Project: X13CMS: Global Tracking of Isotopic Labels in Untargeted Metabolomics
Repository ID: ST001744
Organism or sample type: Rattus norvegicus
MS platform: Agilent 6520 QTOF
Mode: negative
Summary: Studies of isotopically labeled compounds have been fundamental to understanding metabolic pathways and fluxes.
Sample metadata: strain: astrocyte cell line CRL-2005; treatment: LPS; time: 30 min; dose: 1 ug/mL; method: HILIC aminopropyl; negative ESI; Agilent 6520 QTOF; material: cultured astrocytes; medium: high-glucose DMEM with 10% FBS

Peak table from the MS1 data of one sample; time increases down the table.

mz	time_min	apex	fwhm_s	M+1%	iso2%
961.531	16.20	9.1e3	74	142	-
1066.998	16.20	8.8e3	143	-	-
1264.993	16.20	6.6e3	133	-	-
1125.530	16.20	6.2e3	71	-	-
225.023	16.20	5.2e3	185	-	-
1166.530	16.20	5.1e3	78	48	-
1055.014	16.20	4.8e3	86	-	-
1020.509	16.20	4.8e3	91	-	-
1236.513	16.20	4.3e3	107	112	-
1301.007	16.20	3.7e3	77	-	-
1224.496	16.20	3.1e3	113	-	-
1115.027	16.20	3.1e3	65	-	-
1330.526	16.20	3.0e3	32	-	-
1211.016	16.20	2.5e3	11	-	-
1400.501	16.20	2.5e3	18	-	-
1421.998	16.20	2.3e3	5	-	-
1182.994	16.21	9.0e3	135	-	-
990.513	16.21	6.9e3	101	105	-
1113.515	16.21	5.8e3	95	-	-
1003.019	16.21	5.4e3	108	-	-
1223.988	16.21	5.0e3	129	-	-
1219.006	16.21	4.3e3	98	61	-
1184.508	16.21	4.0e3	52	-	-
1211.985	16.21	3.8e3	127	-	-
1306.497	16.21	2.8e3	43	-	-
1339.998	16.21	2.7e3	32	-	-
1347.483	16.21	2.6e3	19	-	-
814.489	16.21	2.6e3	25	-	-
1459.997	16.21	2.5e3	15	-	-
1487.001	16.21	2.4e3	16	-	-
908.511	16.23	6.6e3	120	-	-
1155.011	16.23	5.2e3	101	-	-
785.505	16.23	4.0e3	132	-	-
827.523	16.23	3.8e3	44	-	-
1196.524	16.23	3.8e3	84	-	-
1400.003	16.23	3.8e3	99	-	-
1045.023	16.23	3.5e3	90	-	-
1142.497	16.23	3.4e3	87	135	-
992.032	16.23	3.2e3	78	-	-
1417.979	16.23	3.1e3	105	-	-
1499.991	16.23	3.0e3	58	-	-
1309.008	16.23	2.9e3	69	-	-
1117.023	16.23	2.7e3	34	-	-
1510.994	16.23	2.7e3	84	-	-
1104.037	16.23	2.7e3	37	-	-
1239.010	16.23	2.7e3	21	-	-
1536.011	16.23	2.4e3	20	-	-
1330.013	16.24	5.2e3	102	-	-
979.504	16.24	4.4e3	136	-	-
1178.013	16.24	4.0e3	93	-	-
910.034	16.24	3.3e3	78	-	-
1118.010	16.24	2.7e3	25	-	-
1246.004	16.24	2.7e3	39	-	-
1457.004	16.24	2.6e3	8	107	-
1256.003	16.24	2.5e3	8	-	-
1291.019	16.24	2.4e3	28	-	-
1032.011	16.26	7.0e3	112	-	-
1236.013	16.26	6.8e3	94	71	-
1072.514	16.26	6.8e3	94	-	-
1101.494	16.26	4.2e3	142	103	-
962.522	16.26	3.4e3	48	-	-
1454.016	16.26	2.9e3	51	-	-
1240.988	16.26	2.9e3	24	84	-
1055.517	16.26	2.8e3	35	-	-
591.037	16.26	2.8e3	12	-	-
1403.007	16.26	2.7e3	17	-	-
1279.016	16.26	2.7e3	38	-	-
1127.524	16.26	2.5e3	9	-	-
991.524	16.27	5.2e3	99	-	-
1154.515	16.27	5.1e3	98	-	-
1060.493	16.27	3.9e3	142	-	-
1349.000	16.27	3.3e3	102	75	77
1494.015	16.27	3.2e3	63	-	-
951.032	16.27	3.0e3	72	-	-
1273.006	16.27	2.6e3	43	-	-
850.515	16.27	2.6e3	12	-	-
1336.457	16.27	2.4e3	20	-	-
1412.526	16.27	2.4e3	15	-	-
704.060	16.27	2.3e3	11	-	-
1113.012	16.29	9.3e3	97	-	-
1412.013	16.29	3.8e3	82	-	-
827.533	16.29	3.5e3	8	-	-
1260.006	16.29	3.5e3	91	-	-
1199.019	16.29	3.2e3	60	-	-
1033.029	16.29	3.1e3	42	-	-
1307.507	16.29	3.0e3	59	-	-
1240.016	16.29	2.8e3	43	-	-
921.519	16.29	2.7e3	15	-	-
1190.011	16.29	2.4e3	20	-	-
786.025	16.31	3.9e3	60	-	-
1265.493	16.31	3.0e3	39	-	-
1363.013	16.31	2.9e3	37	100	-
774.508	16.31	2.7e3	37	-	-
1319.522	16.31	2.7e3	21	-	-
1197.021	16.31	2.6e3	38	-	-
1277.002	16.32	5.5e3	117	78	-
1155.527	16.32	4.5e3	89	-	-
1348.488	16.32	2.8e3	73	-	-
1141.990	16.34	5.3e3	131	-	-
1312.982	16.34	3.4e3	136	-	-
1228.013	16.34	2.8e3	17	-	-
1324.984	16.34	2.7e3	19	-	-
1446.005	16.34	2.6e3	34	-	-
1293.007	16.34	2.6e3	39	-	-
1284.992	16.34	2.5e3	12	-	-
1311.009	16.34	2.4e3	11	-	-
1188.008	16.34	2.3e3	8	-	-
1101.993	16.35	7.5e3	137	-	-
1019.492	16.35	4.2e3	142	-	-
1440.997	16.35	3.6e3	103	87	-
1375.992	16.35	3.4e3	86	101	-
1227.496	16.35	2.5e3	6	-	-
1254.450	16.35	2.4e3	7	-	-
1211.009	16.37	2.7e3	25	-	-
1458.983	16.37	2.7e3	8	-	-
1185.001	16.39	4.3e3	114	-	-
1482.001	16.39	3.3e3	90	-	-
932.016	16.40	5.7e3	88	-	-
978.492	16.40	3.8e3	144	-	-
964.028	16.40	3.4e3	86	-	-
1387.985	16.40	3.2e3	112	-	-
1016.541	16.40	2.6e3	19	-	-
1115.515	16.40	2.5e3	5	-	-
1145.013	16.40	2.5e3	21	107	-
617.023	16.40	2.4e3	8	-	-
1342.003	16.42	2.9e3	45	-	-
1085.524	16.42	2.8e3	46	93	-
1045.523	16.42	2.7e3	58	-	-
1265.485	16.42	2.7e3	9	-	-
1055.518	16.42	2.5e3	10	-	-
1281.014	16.43	3.1e3	73	-	-
1295.485	16.43	2.8e3	58	-	-
1034.520	16.43	2.8e3	50	-	-
1302.007	16.43	2.8e3	63	-	-
1128.028	16.43	2.7e3	68	-	-
1209.024	16.43	2.7e3	38	-	-
1409.999	16.43	2.5e3	15	-	-
869.031	16.43	2.5e3	9	-	-
1314.000	16.43	2.4e3	21	-	-
1183.993	16.45	6.4e3	136	-	-
1266.498	16.45	3.6e3	102	-	-
1359.999	16.45	3.5e3	93	-	-
1404.991	16.45	2.8e3	28	-	-
827.522	16.46	3.6e3	53	-	-
727.011	16.46	2.9e3	75	-	-
1330.519	16.46	2.8e3	25	-	-
1321.009	16.46	2.6e3	41	-	-
1328.000	16.46	2.5e3	25	-	-
951.514	16.46	2.5e3	33	-	-
1403.001	16.46	2.4e3	5	-	-
1074.515	16.48	2.7e3	33	-	-
967.495	16.48	2.6e3	9	-	-
1024.016	16.48	2.5e3	11	-	-
1483.006	16.48	2.5e3	16	-	-
663.056	16.49	4.8e3	77	-	-
1167.007	16.49	3.5e3	65	-	-
1458.973	16.49	2.9e3	71	-	-
1021.509	16.49	2.9e3	45	-	-
786.523	16.49	2.8e3	79	-	-
1269.996	16.49	2.7e3	98	-	-
783.033	16.49	2.7e3	17	-	-
1389.994	16.49	2.5e3	23	-	-
1256.999	16.49	2.4e3	20	-	-
1405.981	16.49	2.4e3	16	-	-
1366.985	16.49	2.3e3	8	-	-
252.045	16.51	7.8e3	85	-	-
1280.000	16.51	3.0e3	70	-	-
1254.470	16.51	2.8e3	23	-	-
1059.989	16.53	6.5e3	136	-	-
827.013	16.53	5.6e3	139	-	-
1061.504	16.53	4.3e3	131	-	-
881.520	16.53	2.8e3	40	-	-
1033.518	16.53	2.8e3	55	-	-
1470.991	16.53	2.7e3	54	-	-
1046.027	16.54	3.6e3	85	-	-
638.013	16.54	3.0e3	23	-	-
1200.000	16.54	2.9e3	86	-	-
922.523	16.54	2.8e3	38	-	-
1361.003	16.54	2.5e3	10	-	-
1020.992	16.56	6.1e3	160	-	-
1237.515	16.56	3.4e3	10	-	-
145.998	16.56	2.7e3	10	-	-
921.527	16.56	2.5e3	5	-	-
1004.524	16.57	2.9e3	54	-	-
1476.992	16.57	2.7e3	25	-	-
1255.998	16.57	2.5e3	23	-	-
1271.999	16.57	2.4e3	39	-	-
882.030	16.59	3.2e3	57	-	-
1363.012	16.59	2.7e3	6	-	-
1391.007	16.59	2.6e3	53	-	-
1278.523	16.60	2.9e3	17	-	-
1268.014	16.60	2.9e3	66	-	-
921.520	16.60	2.4e3	5	-	-
1449.995	16.60	2.4e3	8	-	-
963.523	16.62	3.0e3	57	-	-
1239.014	16.62	2.7e3	10	-	-
910.513	16.62	2.6e3	22	-	-
828.040	16.62	2.5e3	18	-	-
1420.996	16.62	2.4e3	8	-	-
821.997	16.64	3.9e3	155	-	-
801.997	16.64	3.4e3	43	-	-
911.515	16.64	2.6e3	29	-	-
1406.985	16.64	2.5e3	14	-	-
1102.996	16.65	5.2e3	144	-	-
1293.984	16.65	3.9e3	131	-	-
1104.024	16.65	3.0e3	71	-	-
1228.016	16.65	2.6e3	14	-	-
1023.018	16.65	2.5e3	12	-	-
1351.996	16.65	2.3e3	21	-	-
868.523	16.67	4.7e3	112	-	-
720.010	16.67	3.6e3	39	-	-
1418.994	16.67	2.5e3	8	-	-
918.069	16.67	2.5e3	20	-	-
1424.000	16.67	2.4e3	15	-	-
993.518	16.68	3.0e3	98	-	-
1446.000	16.68	2.6e3	8	-	-
962.521	16.70	2.9e3	25	-	-
1224.987	16.71	4.6e3	133	63	-
1310.003	16.71	2.8e3	10	-	-
1103.511	16.71	2.7e3	35	-	-
1363.007	16.71	2.3e3	6	-	-
1321.004	16.73	2.6e3	9	99	-
1306.492	16.73	2.6e3	12	-	-
1197.013	16.73	2.5e3	21	-	-
1272.998	16.73	2.4e3	8	-	-
1363.990	16.74	2.7e3	15	-	-
1240.014	16.74	2.7e3	24	-	-
1285.994	16.74	2.3e3	4	-	-
1308.001	16.76	3.1e3	76	-	-
859.048	16.76	2.9e3	64	-	-
1190.007	16.76	2.7e3	13	-	-
869.025	16.76	2.6e3	7	-	-
1459.988	16.76	2.5e3	13	-	-
1327.995	16.76	2.4e3	15	-	-
1449.987	16.76	2.4e3	11	-	-
1085.005	16.78	3.7e3	53	-	-
1232.001	16.78	2.7e3	58	-	-
918.056	16.78	2.6e3	5	-	-
1227.005	16.78	2.6e3	20	104	-
891.512	16.78	2.3e3	10	-	-
1143.507	16.79	3.7e3	109	-	-
345.067	16.79	3.4e3	5	-	-
1024.010	16.79	2.7e3	34	-	-
1313.984	16.79	2.6e3	36	-	-
860.029	16.79	2.4e3	17	-	-
1351.004	16.79	2.4e3	10	-	-
1184.502	16.81	3.7e3	69	-	-
449.057	16.81	3.4e3	101	-	-
1022.039	16.82	3.8e3	68	-	-
1254.986	16.82	3.3e3	122	-	-
1376.980	16.82	3.0e3	49	-	-
998.003	16.82	2.7e3	33	-	-
939.509	16.82	2.7e3	26	-	-
1464.987	16.82	2.3e3	15	-	-
858.056	16.84	7.4e3	94	-	-
754.079	16.84	7.1e3	98	-	-
1388.986	16.84	3.3e3	111	75	-
834.009	16.84	3.2e3	54	-	-
422.935	16.84	2.8e3	16	-	-
1186.019	16.84	2.7e3	73	-	-
588.009	16.84	2.6e3	32	-	-
672.078	16.85	9.8e3	101	-	-
837.081	16.85	3.1e3	45	-	-
636.035	16.85	3.0e3	99	-	-
1213.486	16.85	3.0e3	128	-	-
1034.517	16.85	2.9e3	46	-	-
918.061	16.85	2.9e3	17	-	-
1285.984	16.85	2.7e3	8	-	-
1418.984	16.85	2.6e3	23	-	-
1476.979	16.85	2.6e3	8	-	-
1186.504	16.85	2.5e3	39	-	-
1405.975	16.85	2.4e3	12	-	-
1215.492	16.85	2.3e3	5	-	-
508.074	16.87	7.8e3	103	-	-
1225.509	16.87	3.6e3	87	-	-
1278.512	16.87	2.8e3	10	-	-
880.513	16.87	2.6e3	9	-	-
1256.993	16.87	2.5e3	9	-	-
1145.502	16.87	2.5e3	12	-	-
1421.987	16.87	2.5e3	6	-	-
856.508	16.89	4.3e3	95	-	-
613.059	16.89	4.2e3	104	-	-
1023.026	16.89	2.6e3	12	-	-
1268.996	16.89	2.6e3	71	-	-
898.513	16.89	2.4e3	6	-	-
284.049	16.90	9.3e3	107	-	-
836.081	16.90	8.2e3	98	-	-
202.047	16.90	3.3e3	48	-	-
1339.983	16.90	2.6e3	52	-	-
1272.989	16.90	2.5e3	11	-	-
940.046	16.92	4.9e3	96	-	-
586.966	16.92	4.0e3	14	-	-
591.047	16.92	2.8e3	35	-	-
1336.490	16.92	2.5e3	10	-	-
1187.995	16.92	2.4e3	16	-	-
422.942	16.93	3.3e3	4	-	-
215.034	16.93	3.3e3	10	-	-
673.079	16.93	2.9e3	45	-	-
1104.507	16.93	2.8e3	74	-	-
554.035	16.93	2.8e3	30	-	-
1296.989	16.93	2.7e3	8	-	-
755.080	16.93	2.6e3	12	-	-
897.510	16.95	4.3e3	83	-	-
670.011	16.95	3.9e3	44	-	-
815.501	16.95	3.4e3	137	-	-
1144.001	16.95	3.0e3	102	-	-
1254.477	16.95	3.0e3	69	-	-
1108.018	16.95	2.9e3	81	-	-
238.024	16.95	2.9e3	22	-	-
1423.982	16.95	2.3e3	8	-	-
1202.986	16.95	2.3e3	6	-	-
263.067	16.96	5.4e3	114	-	-
938.507	16.96	4.6e3	103	-	-
777.060	16.96	4.1e3	97	-	-
1172.992	16.96	3.1e3	71	-	-
1062.510	16.96	2.7e3	44	-	-
1175.991	16.96	2.5e3	21	-	-
1133.495	16.96	2.5e3	14	-	-
1174.494	16.96	2.5e3	12	-	-
1295.988	16.98	3.3e3	122	-	-
1307.501	16.98	2.8e3	29	-	-
427.986	16.98	2.6e3	5	-	-
1283.983	16.98	2.5e3	19	-	-
590.076	17.00	8.1e3	102	-	-
504.974	17.00	3.7e3	24	-	-
897.991	17.00	3.3e3	121	-	-
952.517	17.00	3.1e3	94	-	-
1324.979	17.00	3.0e3	46	83	-
1050.501	17.00	2.5e3	6	-	-
1228.000	17.00	2.3e3	14	-	-
752.010	17.01	3.5e3	52	-	-
1108.002	17.01	3.1e3	31	-	-
1231.996	17.01	2.5e3	6	-	-
1430.984	17.01	2.5e3	9	-	-
1215.483	17.01	2.5e3	7	109	-
1445.978	17.01	2.3e3	6	-	-
774.509	17.03	3.4e3	39	-	-
1092.488	17.03	2.7e3	32	-	-
1279.994	17.03	2.5e3	4	103	-
941.019	17.03	2.5e3	16	-	-
1080.002	17.03	2.4e3	22	-	-
980.006	17.04	3.6e3	90	-	-
1131.989	17.04	3.5e3	141	-	-
981.504	17.04	3.3e3	115	-	-
1149.994	17.04	2.5e3	15	-	-
1351.979	17.04	2.4e3	14	-	-
1105.008	17.04	2.4e3	12	-	-
1227.494	17.04	2.2e3	7	-	-
1026.018	17.06	4.5e3	110	-	-
1008.491	17.06	3.3e3	55	-	-
1406.971	17.06	3.2e3	10	-	-
1063.505	17.06	3.2e3	79	-	-
1377.986	17.06	3.0e3	121	-	-
928.484	17.06	3.0e3	37	-	-
1265.487	17.06	2.6e3	26	-	-
1245.996	17.06	2.5e3	25	-	-
897.503	17.07	4.1e3	17	-	-
844.489	17.07	2.7e3	16	-	-
911.514	17.07	2.5e3	8	-	-
940.504	17.09	3.2e3	88	-	-
1278.996	17.09	2.5e3	9	-	-
1476.967	17.09	2.5e3	12	-	-
1349.994	17.09	2.4e3	12	-	-
1296.981	17.09	2.4e3	10	-	-
1022.505	17.10	3.4e3	112	-	-
1172.482	17.10	3.0e3	94	-	-
1159.967	17.10	2.8e3	32	-	-
337.233	17.10	2.8e3	136	-	-
1273.988	17.10	2.6e3	9	-	-
781.026	17.12	4.5e3	125	-	-
915.997	17.12	2.8e3	23	-	-
192.066	17.12	2.7e3	38	-	-
1243.976	17.12	2.6e3	65	-	-
1298.981	17.12	2.6e3	22	-	-
699.025	17.14	4.6e3	85	-	-
963.009	17.14	3.6e3	28	-	-
1213.993	17.14	3.5e3	66	-	-
345.981	17.14	2.6e3	7	-	-
815.993	17.14	2.4e3	7	-	-
506.007	17.14	2.3e3	8	-	-
1166.515	17.14	2.3e3	13	-	-
1186.493	17.14	2.3e3	5	-	-
862.024	17.15	1.0e4	75	-	-
617.024	17.15	4.3e3	63	-	-
208.007	17.15	3.3e3	43	-	-
1334.975	17.15	3.0e3	129	-	-
774.498	17.15	2.8e3	11	-	-
1215.493	17.15	2.8e3	7	-	-
887.482	17.15	2.8e3	33	-	-
1145.501	17.15	2.5e3	15	-	-
1418.955	17.15	2.5e3	30	-	-
1368.974	17.15	2.4e3	6	-	-
969.485	17.17	2.8e3	43	-	-
1051.487	17.17	2.8e3	33	-	-
1285.977	17.17	2.4e3	15	-	-
1447.953	17.17	2.3e3	14	-	-
1341.977	17.17	2.3e3	6	-	-
1049.987	17.18	4.2e3	141	-	-
890.992	17.18	3.0e3	8	-	-
1257.985	17.18	3.0e3	109	-	-
